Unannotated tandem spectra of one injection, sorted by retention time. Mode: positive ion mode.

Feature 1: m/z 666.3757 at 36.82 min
strong (>30%): 621.3169 509.1905
medium (5-30%): 565.2545 279.1174 335.1805 453.1278 271.2087 433.1586 223.0542
weak (<5%): 215.1455

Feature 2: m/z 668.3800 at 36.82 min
strong (>30%): 623.3240
medium (5-30%): 511.1968 510.1946 567.2601 622.3206 336.1840
weak (<5%): 280.1208 566.2570 279.1174 337.1872

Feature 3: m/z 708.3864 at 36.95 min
strong (>30%): 621.3167 509.1922
medium (5-30%): 291.2457 292.2497 184.0754 565.2560 335.1801 607.4004 551.3315 279.1135

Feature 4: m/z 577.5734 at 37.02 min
strong (>30%): 296.2764 282.2191
medium (5-30%): 560.5704 559.5172 568.9030 297.1541 279.2802 505.5219
weak (<5%): 261.2451 542.5614

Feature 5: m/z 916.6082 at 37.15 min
strong (>30%): 621.3616 509.2207
medium (5-30%): 565.3707 899.4708 637.4315 271.1819 279.1682 453.2044 842.6331 335.2719

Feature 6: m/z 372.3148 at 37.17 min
strong (>30%): 196.0416 195.0383 116.9693
medium (5-30%): 117.9726 283.2654 317.0994 354.2917 241.0407 221.2339 213.0054

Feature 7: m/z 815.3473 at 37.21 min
strong (>30%): 195.0381
medium (5-30%): 116.9692 184.0753 311.2967 133.0875
weak (<5%): 177.1144 342.8450 744.2598 727.4481 107.0891

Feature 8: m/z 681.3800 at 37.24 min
strong (>30%): 622.4048
medium (5-30%): 621.3732 636.4072 195.0777 637.4489 624.4277
weak (<5%): 475.3033 663.5269 219.1384 493.0826

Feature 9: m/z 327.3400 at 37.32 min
strong (>30%): 250.9525 271.2273 309.2457 253.2070
medium (5-30%): 310.3119 109.0712 95.1304 123.1286 111.1000 184.1680

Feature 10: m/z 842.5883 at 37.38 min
strong (>30%): 824.7051 587.2491 599.5958 534.7843 561.2844 676.3949 825.7397 563.2425 735.5839 311.2833

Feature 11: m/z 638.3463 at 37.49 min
strong (>30%): 582.2397 353.1912 354.1946 582.3146 581.2963 526.1818
medium (5-30%): 165.0328 393.0914 394.0949 297.1281

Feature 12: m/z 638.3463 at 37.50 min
strong (>30%): 582.2777 581.3266
medium (5-30%): 621.3644 353.1947
weak (<5%): 582.9424 526.2121 525.2172 354.1915

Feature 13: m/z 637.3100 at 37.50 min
strong (>30%): 581.2405 353.1915
medium (5-30%): 581.3184 525.1816 393.0908
weak (<5%): 525.2512 297.1285 165.0329 337.0268 241.0650

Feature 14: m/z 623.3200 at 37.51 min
strong (>30%): 623.3244
medium (5-30%): 434.1624 433.1592 435.1649
weak (<5%): 147.1185 245.0005 378.0990 377.0960 148.1219 296.1163

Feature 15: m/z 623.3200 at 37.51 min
strong (>30%): 434.1841 433.1966 567.3002
medium (5-30%): 566.3210 435.1874 510.2371 417.1815 511.2177 378.1154 377.0811

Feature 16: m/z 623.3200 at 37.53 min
strong (>30%): 434.1730 567.3036 433.1579 566.2966
medium (5-30%): 510.2074 511.2282 417.1837 435.1445 377.1098 378.0859

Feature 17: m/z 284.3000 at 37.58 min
strong (>30%): 267.3289 249.2354 266.3009
medium (5-30%): 248.2759 247.2414 96.1092
weak (<5%): 150.1962 212.2264 178.1116 143.1243

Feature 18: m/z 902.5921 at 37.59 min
strong (>30%): 603.6289 621.4956
medium (5-30%): 885.7719 619.6426 576.3557 369.4082 819.2151 521.6518 696.3966 622.6355

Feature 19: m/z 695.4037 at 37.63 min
strong (>30%): 637.3478 581.2852
medium (5-30%): 695.3983 353.1909
weak (<5%): 538.2819 525.2288 650.3524 561.5353 298.8770 457.2536

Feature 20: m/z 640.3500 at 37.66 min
strong (>30%): 640.3585 584.2955
medium (5-30%): 583.2927 355.1977 354.1945 356.1994
weak (<5%): 353.1918 528.2330 527.2313 582.2899

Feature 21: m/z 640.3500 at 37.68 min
strong (>30%): 584.2910 583.2926
medium (5-30%): 623.4332 582.3213 355.2009 354.2672 528.2134
weak (<5%): 585.2582 527.2302 353.1693

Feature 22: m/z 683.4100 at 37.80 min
strong (>30%): 638.3527 582.2906
medium (5-30%): 354.1947 353.1913 581.2875 637.3481
weak (<5%): 526.2274 369.1859 627.2913 165.0328

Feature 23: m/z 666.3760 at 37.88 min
strong (>30%): 621.3171 509.1906
medium (5-30%): 565.2543 335.1807 279.1176 453.1280 271.2088
weak (<5%): 433.1586 223.0543 215.1455

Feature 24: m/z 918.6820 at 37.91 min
strong (>30%): 901.6737 311.3279
medium (5-30%): 637.3949 443.4448
weak (<5%): 355.2937 857.6887 591.5247 309.3050 487.3786 397.3017

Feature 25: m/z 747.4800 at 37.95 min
strong (>30%): 111.0929 133.0873
medium (5-30%): 184.0752 177.1139 117.0920 102.0685 221.1401
weak (<5%): 185.0792 97.1020 175.0997

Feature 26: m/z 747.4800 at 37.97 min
strong (>30%): 613.0085 739.0096 717.2622 637.3690 695.0665
medium (5-30%): 355.7606 341.2477 221.1968 251.7155 728.8501

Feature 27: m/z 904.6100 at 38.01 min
strong (>30%): 311.2539 637.4989 471.2687 844.4149 621.4327 284.3272 887.6499 602.0946 624.7534
medium (5-30%): 725.5603

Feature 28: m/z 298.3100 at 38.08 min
strong (>30%): 243.2213 244.1971 281.2229
medium (5-30%): 226.2040 263.2504 262.2527 123.1140 225.2484 223.2376 205.2372

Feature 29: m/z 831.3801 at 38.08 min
strong (>30%): 195.0381
medium (5-30%): 116.9692 637.3481 581.2855
weak (<5%): 311.2977 353.1911 312.3011 134.9799

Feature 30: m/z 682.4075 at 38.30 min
strong (>30%): 637.3484 581.2865
medium (5-30%): 353.1911
weak (<5%): 525.2225 297.1281 165.0329 241.0645

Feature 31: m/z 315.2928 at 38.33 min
strong (>30%): 297.3121
medium (5-30%): 243.2218 241.0432 147.1421 229.1943 259.3026 283.3351
weak (<5%): 255.1801 133.1040 173.1877

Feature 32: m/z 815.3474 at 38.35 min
strong (>30%): 195.0380 116.9692
medium (5-30%): 184.0750 311.2971
weak (<5%): 312.3024 133.0876 611.7657 529.0222 181.8553 103.0394

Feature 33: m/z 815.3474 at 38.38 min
strong (>30%): 195.0240
medium (5-30%): 797.7289 311.3867 798.7360
weak (<5%): 219.2634 796.8691 759.3986 559.6309 757.5847 770.1071

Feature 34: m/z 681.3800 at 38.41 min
strong (>30%): 622.3522 637.3841
medium (5-30%): 672.9845 621.5424 625.3776 663.5394 398.0790 636.5590 195.0573 649.4238

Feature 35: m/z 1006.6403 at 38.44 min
strong (>30%): 311.3876 989.8634 653.3013 934.2505 978.6881
medium (5-30%): 988.9266 637.4442 709.4596 932.7699 787.2299

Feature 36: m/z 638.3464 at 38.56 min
strong (>30%): 353.1911 582.2977 354.1946 581.2888
medium (5-30%): 582.2234 165.0329 393.0905 526.2354 297.1282 525.2291

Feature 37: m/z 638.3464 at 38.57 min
strong (>30%): 582.2791 581.3414
medium (5-30%): 353.1919 526.2418 525.2298 354.2460 582.9538
weak (<5%): 621.3094 393.0868

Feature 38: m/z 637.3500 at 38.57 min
strong (>30%): 353.1916 581.3035 581.2301
medium (5-30%): 525.1769 393.0910 165.0331 525.2400 297.1286 241.0652 337.0275

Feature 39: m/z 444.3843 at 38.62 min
strong (>30%): 388.2896 427.3350 426.3668 399.4172
medium (5-30%): 381.4485 371.3389 429.3896 311.3662 188.0587 428.3129

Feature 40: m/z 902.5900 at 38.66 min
strong (>30%): 603.6656
medium (5-30%): 311.2525 886.1150 600.5221 857.4839 884.9081 560.9585 621.5439
weak (<5%): 628.7941 415.1249

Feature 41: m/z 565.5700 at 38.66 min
strong (>30%): 509.2572 282.2991
medium (5-30%): 335.2179 271.2226 453.2007 279.1971
weak (<5%): 241.1942 510.2135 547.5278 215.2112

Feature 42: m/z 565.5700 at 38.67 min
strong (>30%): 509.2208 282.2677
medium (5-30%): 284.2773 335.1828 271.1566 453.2270
weak (<5%): 279.1150 215.1087 510.3206 241.2785

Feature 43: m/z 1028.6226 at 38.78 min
strong (>30%): 621.4458 643.3857 408.4340 841.3999 993.8113
medium (5-30%): 983.7544 979.8921 770.2892 362.2183 898.8046

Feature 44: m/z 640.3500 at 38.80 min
strong (>30%): 584.2506
medium (5-30%): 583.2441 354.1945 355.1978 434.1618 584.3312 433.1567 528.1940 356.2003 353.1901

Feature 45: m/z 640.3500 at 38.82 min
strong (>30%): 584.3057 623.4500 583.3583
medium (5-30%): 315.2491 434.2072 257.2921 582.3969 355.1768 433.3003 528.2738

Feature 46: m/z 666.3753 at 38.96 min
strong (>30%): 621.3166 509.1903
medium (5-30%): 565.2538 335.1805 279.1175 453.1276 271.2086
weak (<5%): 433.1586 215.1452 223.0540

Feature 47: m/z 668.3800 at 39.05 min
strong (>30%): 623.3235
medium (5-30%): 511.1961 567.2596 622.3198 510.1938 566.2570
weak (<5%): 336.1840 337.1874 335.1807 272.2122

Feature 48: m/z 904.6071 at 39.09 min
strong (>30%): 621.4912 605.6963
medium (5-30%): 892.6326 887.7892 632.6362 604.6086 623.4596 311.3207 443.4583 603.6774

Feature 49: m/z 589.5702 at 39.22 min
strong (>30%): 589.5772 571.5522 531.4208
medium (5-30%): 572.5862 460.4109 308.1634 533.3721 581.1312 535.5165 525.8339

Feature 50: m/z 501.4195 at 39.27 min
strong (>30%): 483.4279 445.1975 484.3967
medium (5-30%): 466.4794 429.4560 456.3967 438.4927 485.3844 468.3906 427.2135

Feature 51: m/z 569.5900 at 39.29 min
strong (>30%): 285.2628 284.2482 286.2262
medium (5-30%): 552.4620 513.2787 551.4244
weak (<5%): 497.3983 457.2386 512.4438 327.2424

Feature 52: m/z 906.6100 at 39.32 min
strong (>30%): 627.3297 623.5243
medium (5-30%): 744.4182 767.6802 645.2540 885.4448 850.5347 796.4507 622.4323 601.5641

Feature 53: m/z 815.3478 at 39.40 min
strong (>30%): 195.0380
medium (5-30%): 116.9691 184.0751 311.2975
weak (<5%): 312.3017 284.2955 112.9409 742.2136 621.2614 423.1692

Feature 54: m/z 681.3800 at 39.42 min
strong (>30%): 133.0872 177.1140
medium (5-30%): 622.3241 453.1111 454.2135 117.0917 357.9504 397.6870 254.7224 475.1535

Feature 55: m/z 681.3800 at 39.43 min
strong (>30%): 673.0178 546.9218
medium (5-30%): 622.3691 664.4796 651.0721 399.7776 629.0798 333.7460 355.7995 341.4036

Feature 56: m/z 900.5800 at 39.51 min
strong (>30%): 601.6052 884.0591 603.6355
medium (5-30%): 883.2062 844.5101 506.3222 339.3383 866.0468 621.7761 882.1414

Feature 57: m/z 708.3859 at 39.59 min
strong (>30%): 184.0753 621.3162 291.2457 292.2493
medium (5-30%): 509.1935 185.0794 495.2695 453.1286 279.1173 433.1554

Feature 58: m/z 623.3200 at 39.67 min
strong (>30%): 623.3237
medium (5-30%): 434.1618 433.1586 435.1644
weak (<5%): 147.1183 245.0002 378.0985 377.0952 148.1218 321.0323

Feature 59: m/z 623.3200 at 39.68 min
strong (>30%): 434.2114 433.2168 567.3348
medium (5-30%): 566.3420 435.2004 510.3022 511.3041 378.1563 377.1550 454.2041

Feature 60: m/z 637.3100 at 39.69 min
strong (>30%): 581.2490 637.3100
medium (5-30%): 525.1855 393.0908
weak (<5%): 353.1911 469.1206 337.0266

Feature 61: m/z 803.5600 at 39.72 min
strong (>30%): 219.1528 220.1700 786.6088
medium (5-30%): 221.1103 785.9478 730.5640 203.1594 561.1882 729.7460
weak (<5%): 204.1935

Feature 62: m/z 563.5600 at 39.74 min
strong (>30%): 282.2897 545.5291 546.6112 491.5016
medium (5-30%): 520.4154 507.3780 284.3300 473.7881 506.3959 528.6191

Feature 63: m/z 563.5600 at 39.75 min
strong (>30%): 282.2968 545.4913 491.4093 280.3232 546.6359
medium (5-30%): 284.3387 473.4668 520.3750 528.5394 506.2732

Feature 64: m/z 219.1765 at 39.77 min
strong (>30%): 140.9938 201.1399
medium (5-30%): 203.1348 163.0717 142.0720 135.1506 121.1197 135.8405 201.8270 77.0690

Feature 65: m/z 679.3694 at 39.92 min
strong (>30%): 661.5892 184.0370 619.6291
medium (5-30%): 185.1031 662.5089 426.2642 643.6052 623.6686 635.4543 339.3231

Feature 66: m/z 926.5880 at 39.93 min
strong (>30%): 643.4791
medium (5-30%): 905.2350 576.1859 784.6969 563.0522 738.5785 857.9972 828.7379 764.7860 535.8518

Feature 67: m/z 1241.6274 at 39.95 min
strong (>30%): 1005.5084 1146.9387 878.6550 1207.4148 943.4495 1205.5916 469.4806 906.2767 977.9727 850.7917

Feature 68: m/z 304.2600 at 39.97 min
strong (>30%): 304.2638
medium (5-30%): 171.1337 180.1387
weak (<5%): 284.2951 162.1282 285.3049 173.1369 150.0979 99.0828

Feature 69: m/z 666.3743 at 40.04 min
strong (>30%): 621.3170 509.1906
medium (5-30%): 565.2543 335.1807 279.1174 453.1274 271.2087 433.1588 223.0542
weak (<5%): 215.1454

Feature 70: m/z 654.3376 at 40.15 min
strong (>30%): 311.2976 598.2270
medium (5-30%): 542.1662 637.3171 371.1855 133.0873 206.0599 581.2419 541.1586 354.1858

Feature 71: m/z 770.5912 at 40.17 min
strong (>30%): 375.1759 184.0753
medium (5-30%): 319.1123 431.2380 311.2979 552.3506
weak (<5%): 334.1782 284.2976 219.1752 629.5566

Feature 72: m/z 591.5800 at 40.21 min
strong (>30%): 573.5876 307.3311 308.3397 574.5338
medium (5-30%): 306.3723 310.3586 450.3799 555.5805 535.3963 282.3031

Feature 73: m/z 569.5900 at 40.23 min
strong (>30%): 285.2830 286.2693 284.3027
weak (<5%): 287.1515

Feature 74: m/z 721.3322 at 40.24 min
strong (>30%): 471.1741 184.0752 665.2714 369.1490 633.2445 279.1168 313.0870 173.0974
medium (5-30%): 515.1630 721.3401

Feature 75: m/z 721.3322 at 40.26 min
strong (>30%): 665.2855
medium (5-30%): 515.1954 609.2213 369.1224 592.3729 633.3529
weak (<5%): 689.3516 471.2060 666.3485 313.0840

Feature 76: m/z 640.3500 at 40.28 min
strong (>30%): 584.2559
medium (5-30%): 528.1943 331.1334 583.2566 527.1899 434.1624 332.1363 387.1994 433.1598 377.0947

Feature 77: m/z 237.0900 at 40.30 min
strong (>30%): 195.0382 116.9693
medium (5-30%): 134.9800 237.0860
weak (<5%): 152.9907 159.0168

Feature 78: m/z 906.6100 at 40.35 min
strong (>30%): 623.5162 889.2609
medium (5-30%): 568.4430 871.6577 458.0321 607.6315 890.1205 699.4127 863.4424 273.0185

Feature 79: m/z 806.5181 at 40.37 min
strong (>30%): 806.5154 370.1776 152.0082 219.1765 184.0752 588.3469 241.1589
weak (<5%): 125.0013 121.1028 270.1859

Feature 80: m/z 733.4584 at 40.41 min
strong (>30%): 184.0029
medium (5-30%): 604.3618 715.9414 698.4604 185.0094 677.4595 716.6057 691.2639 467.2310
weak (<5%): 592.7234

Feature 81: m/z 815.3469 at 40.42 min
strong (>30%): 184.0751 311.2975 195.0381
medium (5-30%): 116.9691 117.0556 185.0791
weak (<5%): 117.0921 707.3024 219.1771 599.9326

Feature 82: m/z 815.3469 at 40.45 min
strong (>30%): 194.9536 311.3232
medium (5-30%): 797.6553 184.0543 798.5134 630.5283 312.3760 532.3798 796.6210 686.5186

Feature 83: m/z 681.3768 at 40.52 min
strong (>30%): 581.2478 525.1837
medium (5-30%): 264.2712 313.1228 393.0895 637.3031 311.2969 353.1902 337.0264
weak (<5%): 369.3013

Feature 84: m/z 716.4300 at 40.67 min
strong (>30%): 660.4834 410.1790 207.1524 548.1230 575.7107
medium (5-30%): 604.4409 659.6366 698.7600 699.5951 285.2947

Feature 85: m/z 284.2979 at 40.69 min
strong (>30%): 88.0653 102.1321 266.2056 248.2444
medium (5-30%): 200.2470 181.1252 111.1004 163.2134 114.0599 97.0942

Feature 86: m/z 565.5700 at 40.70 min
strong (>30%): 282.2808 509.2448
medium (5-30%): 335.1848 271.3253 453.2036 510.2758
weak (<5%): 241.3032 281.3509 279.1783 215.2082

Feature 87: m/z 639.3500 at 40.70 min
strong (>30%): 583.2546 527.1920 394.0946 331.1342
medium (5-30%): 395.0953 526.1900 337.0272 338.0314 393.0918 582.2509

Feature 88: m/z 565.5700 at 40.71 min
strong (>30%): 282.2646 509.2237 284.2905
medium (5-30%): 335.2633 271.1533 453.1950 281.2430 279.2303
weak (<5%): 241.2409 309.3349

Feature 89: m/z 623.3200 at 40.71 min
strong (>30%): 623.3239
medium (5-30%): 434.1618 433.1588 435.1646
weak (<5%): 147.1182 245.0000 377.0962 378.0985 148.1218 296.1158

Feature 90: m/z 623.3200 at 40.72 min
strong (>30%): 434.1933 433.2331 567.3215
medium (5-30%): 566.3196 435.2238 510.2364 511.2582 417.1870 378.1299 377.1234

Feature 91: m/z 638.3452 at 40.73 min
strong (>30%): 582.2522
medium (5-30%): 526.1890 581.2491 525.1860 394.0940 393.0906
weak (<5%): 337.0281 284.2950 353.1916 470.1215

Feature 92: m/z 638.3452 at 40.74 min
strong (>30%): 582.3555 621.3696
medium (5-30%): 581.3743
weak (<5%): 583.4002 526.3674 629.3020 525.2455

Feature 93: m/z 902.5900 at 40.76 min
strong (>30%): 603.4874
medium (5-30%): 885.7695 311.3739 604.1736 884.4745 550.1585
weak (<5%): 621.3864 605.8431 631.7609 264.2390

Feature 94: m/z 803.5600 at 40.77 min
strong (>30%): 219.1419 220.1622 786.5923
medium (5-30%): 221.1801 730.5844 785.7776 203.2012 561.0607 784.8168 204.1580

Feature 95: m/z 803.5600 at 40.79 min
strong (>30%): 219.1290 220.1566 786.5468
medium (5-30%): 221.1239 730.4575 785.4399 203.0928 561.1744
weak (<5%): 233.1668 204.1184

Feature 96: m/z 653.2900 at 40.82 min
strong (>30%): 653.2902 597.2267
medium (5-30%): 541.1634 329.1006 409.0679
weak (<5%): 385.1638 99.0275 117.0923 485.1000 175.1347

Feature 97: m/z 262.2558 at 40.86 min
strong (>30%): 244.3087 202.1932 147.8318
medium (5-30%): 191.2044 225.2138 219.2691 152.1442 204.1770 245.2570 164.2138

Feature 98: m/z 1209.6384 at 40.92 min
strong (>30%): 1080.5602
medium (5-30%): 1024.3578 963.2734 1011.8643 1062.5975 433.4563 1134.9468 967.8964 1136.1168 899.5299

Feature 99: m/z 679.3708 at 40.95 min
strong (>30%): 184.1111 662.5378 661.6393
medium (5-30%): 450.3975 647.3911 520.4706 608.3891 336.2988 616.5938 534.6323

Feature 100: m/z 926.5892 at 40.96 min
strong (>30%): 643.2780 707.4712 708.3950 645.4457 620.4749 908.6580 439.5071 579.6571
medium (5-30%): 760.7506 699.1088

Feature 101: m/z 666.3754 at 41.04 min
strong (>30%): 621.3166 509.1902
medium (5-30%): 565.2533 335.1804 279.1173 271.2085 453.1274
weak (<5%): 433.1587 223.0542 215.1449

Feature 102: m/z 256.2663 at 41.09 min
strong (>30%): 238.2407 202.2257 88.1154 239.2026
medium (5-30%): 221.0544 116.1384 130.1371 209.1301 192.1432 208.0976

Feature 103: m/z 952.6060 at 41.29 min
strong (>30%): 934.8903 270.1808 626.4471 635.2084
medium (5-30%): 896.6595 746.4982 348.4000 925.0239 498.4452 745.0259

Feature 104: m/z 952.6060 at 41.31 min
strong (>30%): 934.7773 643.3131 801.4846 935.6843
medium (5-30%): 669.2506 793.5128 402.3456 924.5662 569.1053 890.0710

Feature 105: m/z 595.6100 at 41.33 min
strong (>30%): 311.3275 312.2921 310.2989 285.2885 284.3107
medium (5-30%): 586.6698 577.5880 539.3619 523.5000 578.5304

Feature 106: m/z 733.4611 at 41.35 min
strong (>30%): 184.0752
medium (5-30%): 191.1449 185.0788 310.3098 698.4261 241.2565 98.9243 589.1431 527.8648 528.7950

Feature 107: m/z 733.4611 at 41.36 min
strong (>30%): 716.5560 698.5879 604.4303 184.0884 660.3903
medium (5-30%): 715.8538 642.5980 677.4213 179.1841 514.2210

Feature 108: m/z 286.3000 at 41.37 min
strong (>30%): 102.0925

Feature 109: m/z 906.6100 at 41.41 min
strong (>30%): 889.7523 624.5184 635.7909 292.7760 850.6880 888.9054 634.4507
medium (5-30%): 679.9434 874.5109 741.8225

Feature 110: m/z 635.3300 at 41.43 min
strong (>30%): 579.2698 523.2066 219.1767 635.3325
medium (5-30%): 467.1435 271.2087 335.1806 163.1135 279.1173 241.1978

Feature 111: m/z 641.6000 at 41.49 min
strong (>30%): 585.5027 586.4525 452.2313 623.9573 624.6104
medium (5-30%): 434.2170 584.5819 282.2845 396.2416 500.4958

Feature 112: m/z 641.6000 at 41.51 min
strong (>30%): 585.2707 624.5101 623.5126 641.5949 586.4299 452.2441
medium (5-30%): 435.1779 432.9027 605.4074 482.7914

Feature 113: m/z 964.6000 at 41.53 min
strong (>30%): 655.4018 654.4103
medium (5-30%): 653.3654 598.2835
weak (<5%): 599.2465 310.3344 946.6652 656.2703 596.9501 904.5480

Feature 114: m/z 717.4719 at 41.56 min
strong (>30%): 184.0753
medium (5-30%): 191.1452 192.1484
weak (<5%): 408.2789 577.5170 411.8922 391.3074 609.2161 626.3267 655.6454

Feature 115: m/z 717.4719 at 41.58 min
strong (>30%): 701.4684
medium (5-30%): 645.4274 700.4232 577.6027 191.1687 533.3481 184.1027 644.4117
weak (<5%): 408.3301 409.4147

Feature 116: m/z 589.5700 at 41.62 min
strong (>30%): 280.2773 310.2898 571.6461
medium (5-30%): 533.2814 263.2562 572.5751 311.3360 460.3577 554.5501 545.5308

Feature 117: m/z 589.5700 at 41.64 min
strong (>30%): 280.3125 310.3142 571.5243
medium (5-30%): 572.6714 263.2170 311.3234 531.7295 245.2706 533.5109 293.3258

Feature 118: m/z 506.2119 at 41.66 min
strong (>30%): 324.2046 288.0440
medium (5-30%): 488.4225 300.0340 489.4182 450.2108
weak (<5%): 219.1797 324.8553 487.7006 406.3042

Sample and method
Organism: Mus musculus
Acquired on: LTQ Orbitrap Velos
Preparation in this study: Lipid extraction from about 2x10^5 dendritic cells; LC-MS in positive ion mode on an LTQ Orbitrap Velos.
Sample: material: dendritic cells; time: 4 h; method: lipidomics, positive mode, LTQ Orbitrap Velos; treatment: mock inoculum
Data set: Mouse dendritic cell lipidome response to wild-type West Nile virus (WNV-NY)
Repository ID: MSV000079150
